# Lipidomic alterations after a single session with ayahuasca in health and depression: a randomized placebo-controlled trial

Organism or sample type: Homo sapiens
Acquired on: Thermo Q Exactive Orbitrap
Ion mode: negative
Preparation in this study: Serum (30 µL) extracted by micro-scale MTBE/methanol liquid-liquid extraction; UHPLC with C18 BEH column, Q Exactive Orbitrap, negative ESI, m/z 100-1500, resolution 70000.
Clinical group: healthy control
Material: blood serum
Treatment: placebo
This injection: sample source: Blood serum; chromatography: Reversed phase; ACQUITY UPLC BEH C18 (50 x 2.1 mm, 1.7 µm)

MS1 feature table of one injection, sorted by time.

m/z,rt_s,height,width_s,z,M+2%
389.0834,327,2.4e5,7,-,-
265.1480,327,2.4e5,7,-,-
445.2569,327,2.3e5,7,-,-
392.2655,327,2.3e5,5,-,-
496.3132,327,2.0e5,10,-,-
465.2728,327,1.7e5,32,-,-
300.2623,327,1.4e5,10,-,-
273.1345,327,1.3e5,13,-,-
317.1604,327,1.3e5,8,-,-
381.3375,327,1.3e5,13,-,-
100.9336,327,1.3e5,10,-,-
483.2627,327,1.3e5,7,-,-
357.1919,327,1.1e5,8,-,-
249.1496,327,9.2e4,112,-,-
387.2025,327,9.0e4,21,-,-
127.0765,327,8.7e4,23,-,-
145.0869,327,8.1e4,22,-,-
413.2204,327,7.9e4,25,-,-
475.2543,327,7.7e4,4,-,-
390.3142,328,4.4e5,4,-,-
491.2440,328,3.9e5,8,1,-
377.0581,328,2.8e5,7,-,-
531.2839,328,2.2e5,7,-,-
510.3286,328,1.5e5,8,-,-
234.9756,328,1.5e5,13,-,-
139.0070,328,1.2e5,7,-,-
372.2751,328,1.1e5,5,-,-
257.1031,328,1.0e5,18,-,-
313.1652,328,9.9e4,23,-,-
171.0663,328,8.5e4,26,-,-
445.2424,328,7.8e4,9,-,-
283.1916,328,7.7e4,20,-,-
280.2363,329,1.2e5,38,-,-
408.8696,329,1.1e5,58,-,-
217.1080,329,9.0e4,67,-,-
140.9862,329,8.8e4,33,-,-
129.0193,329,7.6e4,9,-,-
490.2502,330,2.5e5,8,-,-
470.2603,330,2.2e5,3,-,-
318.0365,330,1.2e5,13,-,-
116.9285,330,1.2e5,37,-,-
188.9717,330,9.9e4,23,-,-
116.0798,330,9.8e4,53,-,-
203.0927,330,9.8e4,7,-,-
431.2283,330,9.5e4,113,-,-
136.8630,330,9.5e4,27,-,-
412.9503,330,9.3e4,75,-,-
259.1552,330,8.3e4,43,-,-
231.0872,330,1.0e5,11,-,-
327.2540,330,7.9e4,26,-,-
113.0608,331,1.0e5,62,-,-
189.9796,331,9.1e4,20,-,-
187.1339,331,8.2e4,7,-,-
343.0370,331,8.0e4,14,-,-
271.2280,332,9.7e4,66,-,-
131.0713,333,1.0e5,99,-,-
424.8560,333,8.8e4,11,-,-
237.9505,333,7.7e4,5,-,-
369.3009,333,8.9e4,105,-,-
141.0112,334,3.0e5,37,-,-
183.0329,334,8.4e4,9,-,-
352.9485,334,7.7e4,6,-,-
428.9151,335,9.1e4,18,-,-
136.8630,336,8.5e4,12,-,-
146.9720,336,1.6e5,16,-,-
407.2652,336,1.2e5,54,-,-
457.9984,336,9.8e4,34,-,-
343.1759,336,8.5e4,9,-,-
410.1622,336,8.0e4,20,-,-
218.9632,336,7.6e4,20,-,-
564.3301,337,1.0e5,9,-,-
361.1867,337,8.3e4,13,-,-
286.9507,337,7.6e4,18,-,-
660.3494,338,2.2e5,7,1,-
190.8945,338,1.8e5,27,-,-
227.1290,338,1.1e5,35,-,-
295.9202,338,1.9e5,29,-,-
276.9313,338,1.0e5,53,-,-
517.0033,338,7.5e4,16,-,-
233.9785,339,9.2e4,18,-,-
274.9621,339,8.6e4,52,-,-
372.8655,340,8.6e4,14,-,-
146.9598,341,1.3e5,18,-,-
157.0355,341,8.5e4,23,-,-
415.1971,341,7.8e4,11,-,-
140.9722,341,1.3e5,14,-,-
125.9001,341,9.8e4,44,-,-
221.0665,341,8.7e4,12,-,-
141.0627,342,9.7e4,6,-,-
393.9044,343,1.3e5,20,-,-
356.9770,343,8.6e4,26,-,-
216.9888,344,1.4e5,23,-,-
219.9990,344,9.3e4,62,-,-
147.9701,344,7.9e4,14,-,-
149.0607,344,1.0e5,38,-,-
175.0974,344,1.0e5,45,-,-
415.3062,344,9.3e4,8,-,-
336.8937,345,1.1e5,33,-,-
360.1928,346,8.7e4,7,-,-
142.9097,346,8.1e4,21,-,-
